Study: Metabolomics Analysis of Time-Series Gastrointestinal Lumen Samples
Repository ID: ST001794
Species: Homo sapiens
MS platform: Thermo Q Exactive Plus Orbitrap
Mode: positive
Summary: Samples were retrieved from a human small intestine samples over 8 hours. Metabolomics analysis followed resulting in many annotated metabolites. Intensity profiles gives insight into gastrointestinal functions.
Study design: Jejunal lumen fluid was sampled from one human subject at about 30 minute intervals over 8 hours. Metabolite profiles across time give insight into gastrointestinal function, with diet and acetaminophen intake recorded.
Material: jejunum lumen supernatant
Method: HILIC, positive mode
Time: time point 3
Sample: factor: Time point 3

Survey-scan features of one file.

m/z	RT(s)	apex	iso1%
66.1156	340	6.0e5	-
498.2900	340	3.1e5	-
226.1811	340	2.6e5	-
400.3220	340	2.3e5	-
413.3498	340	8.8e5	-
481.3114	340	5.6e5	-
555.3193	340	4.9e5	33
338.3427	340	4.9e5	-
84.1261	340	4.6e5	-
68.1297	340	4.0e5	-
463.2332	340	4.0e5	-
668.2469	340	3.9e5	36
773.8061	340	3.5e5	-
580.3295	340	3.4e5	-
648.4637	340	2.4e5	-
418.3328	340	2.4e5	-
74.0966	341	1.4e6	-
76.0758	341	1.4e6	-
169.2575	341	1.0e6	-
199.0832	341	9.8e5	-
448.3070	341	5.7e5	29
181.0726	341	4.6e5	-
466.3167	341	4.1e5	-
326.0385	341	2.7e5	-
307.1298	341	2.4e5	-
355.2641	341	2.4e5	-
462.2684	341	3.2e5	41
514.3615	341	2.6e5	-
117.0750	342	2.6e5	-
160.2011	342	2.4e5	-
120.0810	342	4.8e5	-
490.2923	342	4.7e5	25
463.2926	342	3.8e5	-
337.2245	342	3.7e5	23
411.3341	342	3.2e5	-
76.0759	343	2.7e6	4
214.1466	343	6.7e5	-
438.2990	343	6.0e5	-
61.0400	343	3.9e5	-
374.2548	343	2.8e5	-
301.1533	343	2.7e5	-
188.0710	343	2.5e5	-
144.9826	343	1.7e6	-
430.2965	344	2.8e5	-
393.2413	344	2.5e5	-
105.0450	344	2.4e5	-
77.0388	344	1.7e6	8
495.3806	344	9.1e5	-
538.3213	344	8.1e5	39
601.3902	344	6.4e5	31
578.3140	344	4.5e5	30
573.3584	344	4.5e5	42
509.3602	345	2.3e6	32
214.1496	345	6.2e5	-
151.0969	345	3.7e5	-
330.2285	345	3.5e5	-
110.0604	346	1.3e6	6
204.0874	346	3.3e5	-
528.3003	346	2.6e6	30
144.9826	346	1.7e6	-
74.0967	346	1.5e6	-
531.3119	346	7.1e5	29
313.1555	346	6.5e5	-
120.0810	346	5.6e5	12
486.2840	346	5.1e5	-
508.3398	346	4.9e5	18
481.3281	347	2.0e6	32
462.3226	347	1.0e6	31
60.0447	347	9.6e5	-
742.4659	347	7.4e5	45
454.2941	347	6.9e5	-
446.2912	347	6.1e5	35
146.9807	347	8.1e5	-
480.3332	347	7.7e5	-
337.2244	347	5.4e5	-
301.1532	347	3.6e5	-
526.2943	347	3.1e5	-
728.4863	347	3.0e5	50
315.1348	348	3.2e5	10
534.3203	348	1.8e6	29
627.3881	348	1.6e6	38
502.2943	348	6.1e5	32
501.3368	349	2.1e6	26
579.2782	349	8.3e5	30
484.3101	349	7.7e5	20
613.4300	349	3.3e5	37
462.2628	349	2.9e5	-
510.3204	349	6.0e5	25
90.0916	349	5.6e5	-
430.2964	349	3.6e5	37
120.0658	349	3.5e5	-
480.3098	350	1.3e6	26
475.2926	350	9.2e5	29
466.3175	350	7.3e5	33
210.1243	350	4.1e5	-
511.3760	350	2.5e5	32
702.4204	350	5.6e5	36
546.2558	350	2.7e5	30
528.3195	351	2.0e6	32
130.0978	351	6.9e5	-
550.3010	351	3.9e5	29
102.1280	352	1.1e6	-
214.0745	352	4.8e5	-
478.2943	352	3.8e5	25
498.2897	352	6.5e5	23
650.2966	352	6.1e5	27
839.2637	352	3.6e5	38
488.2766	352	3.5e5	-
527.2878	352	2.9e5	-
243.1344	352	2.8e5	-
232.1550	353	1.1e6	9
118.0865	353	7.0e5	-
111.0920	353	4.5e5	-
480.2791	353	3.4e5	-
476.2767	353	3.3e5	-
304.2129	353	2.8e5	-
60.0641	353	4.8e5	-
127.1233	353	2.5e5	-
70.0653	353	6.4e5	-
214.0322	353	6.4e5	-
591.3692	353	4.6e5	38
472.3045	353	2.3e5	-
442.2347	354	2.6e6	28
313.1554	354	6.7e5	16
283.1773	354	6.7e5	11
112.0872	354	6.3e5	-
618.3987	354	3.4e5	37
554.3925	354	3.3e5	-
464.2168	354	2.9e5	13
538.3517	354	2.8e5	-
560.3458	354	1.6e6	35
214.1501	354	5.5e5	-
137.1418	354	3.7e5	-
582.3279	354	2.4e5	38
102.1280	355	9.3e5	9
298.1154	355	9.6e5	13
366.2373	355	9.5e5	16
389.3130	355	8.4e5	20
687.5032	355	7.1e5	37
382.2121	355	3.7e5	-
709.4850	355	3.6e5	35
227.1758	355	3.2e5	-
144.9825	356	1.7e6	-
388.2927	356	5.5e5	22
441.3082	356	9.0e5	21
449.2227	357	6.5e5	23
241.2040	357	4.8e5	30
463.2906	357	2.7e5	-
528.3766	357	5.1e5	22
83.0606	358	2.5e6	-
352.1665	359	7.6e5	22
691.4405	359	5.0e5	44
512.3362	359	3.3e5	18
140.1556	360	2.6e5	-
511.3756	360	1.3e6	29
448.3068	360	1.2e6	30
430.2963	360	9.2e5	28
488.2993	360	8.1e5	26
510.3549	360	3.2e5	-
514.2846	361	1.7e6	25
144.9825	361	1.5e6	-
531.3112	361	1.5e6	29
483.3441	361	8.7e5	25
558.3989	361	5.7e5	37
572.2718	361	4.9e5	27
522.3275	361	3.6e5	35
440.2326	361	3.9e5	17
214.1058	362	4.5e5	-
74.0966	363	2.0e6	-
402.3085	363	9.1e5	13
528.3002	363	3.7e5	-
431.3853	363	3.6e5	-
839.3009	363	3.4e5	38
220.1196	363	2.6e5	-
83.0606	363	2.2e6	-
119.0688	363	2.9e5	-
102.1280	364	9.0e5	9
118.0865	364	8.5e5	7
147.0768	364	4.1e5	-
310.1770	365	2.7e6	16
430.2963	365	1.4e6	32
528.2640	365	1.0e6	31
309.1566	365	7.9e5	16
95.0494	365	5.4e5	-
130.0502	365	4.1e5	-
510.2708	365	2.8e5	-
545.2907	365	2.7e5	32
452.2784	365	2.5e5	34
287.1011	365	6.7e5	21
323.1722	365	6.5e5	19
79.0214	365	3.0e5	-
214.0711	365	2.9e5	-
214.1449	366	4.6e5	-
123.1000	366	2.6e5	-
582.3300	366	2.4e6	35
604.3120	366	5.1e5	32
480.2789	366	2.5e5	-
415.2922	366	1.5e6	21
492.1877	366	1.0e6	25
520.2189	366	4.1e5	27
497.1429	366	3.3e5	-
313.1553	366	3.2e5	-
473.3457	366	3.2e5	-
314.1603	366	3.0e5	-
437.2744	366	2.7e5	-
146.1121	366	2.3e5	-
484.2916	367	8.6e5	29
88.1123	367	7.2e5	-
488.2994	367	3.1e5	25
138.0554	367	2.9e5	-
161.0924	368	1.9e6	18
510.3550	368	2.7e5	18
118.0654	368	2.5e6	-
511.3756	368	6.6e5	41
547.3425	369	2.3e6	36
144.0659	369	1.8e6	6
530.3160	369	1.0e6	32
512.3051	369	5.2e5	32
84.0446	369	3.3e5	-
494.2945	369	3.3e5	31
476.2836	369	2.5e5	-
575.3738	369	2.5e5	-
552.2979	369	2.4e5	-
491.1672	369	1.2e6	24
102.1280	369	8.5e5	-
216.0951	369	7.3e5	6
214.1475	369	6.4e5	-
214.0357	369	4.8e5	-
533.3269	370	2.4e6	31
74.0966	370	2.4e6	-
376.2354	370	1.4e6	16
635.3568	370	1.2e6	42
516.3002	370	1.2e6	27
163.1332	370	1.0e6	-
498.2896	370	6.0e5	27
775.3202	370	4.6e5	50
159.0920	370	4.5e5	-
403.2351	370	4.4e5	-
605.3676	370	4.0e5	-
480.2790	370	2.6e5	-
538.2822	370	2.6e5	31
79.5437	370	2.5e5	-
340.1641	370	1.1e6	16
301.1553	370	7.4e5	13
356.1381	370	5.7e5	13
362.2198	370	4.8e5	-
60.0641	370	4.5e5	-
445.1856	370	4.0e5	-
740.3777	370	2.8e5	-
256.1184	370	2.5e5	-
562.3615	371	5.4e5	32
101.0793	371	4.4e5	-
74.0966	371	2.4e6	-
459.3185	371	3.7e5	-
267.1686	372	8.1e5	15
111.0920	372	6.2e5	-
139.1233	372	4.6e5	-
783.4922	372	3.0e5	48
86.0965	372	6.9e5	5
214.0320	372	6.5e5	-
106.0865	372	3.6e5	-
283.1428	372	2.3e5	-
74.0966	373	2.7e6	5
77.0388	373	1.7e6	-
303.2399	373	1.3e6	17
378.2396	373	9.5e5	24
289.2243	373	6.7e5	15
113.1076	373	4.3e5	-
259.1482	373	4.0e5	-
436.2927	373	2.4e5	-
83.0605	373	2.0e6	-
489.3660	373	1.8e6	28
414.3015	373	1.4e6	29
118.0865	373	9.8e5	-
611.3455	373	6.5e5	31
61.2953	373	4.1e5	-
482.3124	373	3.6e5	-
512.2685	373	3.0e5	36
246.1838	373	2.8e5	-
61.2963	373	2.7e5	-
464.3016	373	2.7e5	38
445.2668	373	2.6e5	-
115.1233	373	2.5e5	-
694.5019	373	2.5e5	52
435.2612	374	2.0e6	25
509.3346	374	6.0e5	-
214.1499	374	4.9e5	-
323.2085	374	2.5e5	-
74.0966	374	2.6e6	-
780.4308	374	2.2e6	42
160.0972	374	8.6e5	-
214.0357	374	4.1e5	-
802.4126	374	3.9e5	-
730.4651	375	2.0e6	43
488.2996	375	1.2e6	28
120.0810	375	5.3e5	-
415.2923	375	8.1e5	-
504.2730	375	4.8e5	-
467.5090	376	5.1e5	-
227.1435	376	7.3e5	-
167.0859	376	6.6e5	-
95.0857	376	4.6e5	-
185.1329	376	4.5e5	-
211.1487	376	4.2e5	-
213.1643	376	3.7e5	-
168.0937	376	3.3e5	-
105.0701	377	2.6e6	-
141.0701	377	2.3e6	-
120.8335	377	2.3e6	-
143.0859	377	2.1e6	-
112.0743	377	2.1e6	-
142.0781	377	2.1e6	-
116.8277	377	2.1e6	-
209.1329	377	2.1e6	-
155.0858	377	1.9e6	-
131.0858	377	1.6e6	-
129.0701	377	1.6e6	-
107.5717	377	1.6e6	-
112.0768	377	1.4e6	-
157.1015	377	1.3e6	-
169.1015	377	1.2e6	-
145.1015	377	1.2e6	-
117.0701	377	1.1e6	-
183.1173	377	1.1e6	-
107.5741	377	1.1e6	-
159.1171	377	9.9e5	-
179.0858	377	9.2e5	-
165.0703	377	8.4e5	-
171.1172	377	7.6e5	-
199.1486	377	7.6e5	-
153.0702	377	7.1e5	-
210.1364	377	6.9e5	-
181.1016	377	6.8e5	-
103.0545	377	6.5e5	-
133.1015	377	6.0e5	-
121.0844	377	5.9e5	-
319.2429	377	5.8e5	-
103.0692	377	5.5e5	-
152.0624	377	5.3e5	-
156.0937	377	5.3e5	-
79.0544	377	5.0e5	-
116.0622	377	4.9e5	-
112.3275	377	4.6e5	-
81.0701	377	4.6e5	-
107.8228	377	3.3e5	-
103.0711	377	3.0e5	-
197.1330	377	2.7e5	-
119.0858	377	1.6e6	-
116.8304	377	1.4e6	-
120.8363	377	1.4e6	-
112.3252	377	5.5e5	-
121.0870	377	3.7e5	-
130.0780	377	3.0e5	-
117.0786	377	2.6e5	-
133.3322	377	1.2e6	-
304.1805	377	7.1e5	-
574.3542	377	5.5e5	-
133.5801	377	3.2e5	-
133.5827	377	3.2e5	-
107.0858	377	2.6e5	-
124.5701	377	2.4e5	-
536.3256	378	2.3e6	-
133.3290	378	1.7e6	-
561.3575	378	8.2e5	-
129.0727	378	2.9e5	-
479.2872	378	2.6e6	-
747.3834	378	6.3e5	-
449.2776	379	9.7e5	-
711.4991	379	3.6e5	-
528.2637	379	2.7e5	-
497.3598	379	2.6e5	-
74.0966	380	2.4e6	-
464.3017	380	3.8e5	-
496.3405	380	2.9e5	-
330.2397	380	6.1e5	-
265.1778	380	5.6e5	-
730.4654	380	2.6e5	-
122.0967	381	1.8e6	-
620.3666	381	9.3e5	33
504.2736	381	4.2e5	46
174.1242	381	3.1e5	-
428.2807	381	2.3e5	-
83.0605	381	1.6e6	-
483.2543	381	7.1e5	25
531.3109	381	6.7e5	-
617.3676	381	5.6e5	-
72.0810	381	2.7e5	-
488.2996	381	1.4e6	31
84.0810	381	2.4e5	-
141.0871	382	1.4e6	-
214.1460	382	6.4e5	-
139.0841	382	6.2e5	-
740.3986	382	5.4e5	47
137.0715	382	5.2e5	-
481.2459	382	5.2e5	-
170.0968	382	2.8e5	-
96.0764	382	2.7e5	-
318.1821	382	8.7e5	-
60.0641	382	3.7e5	-
195.1232	382	3.4e5	-
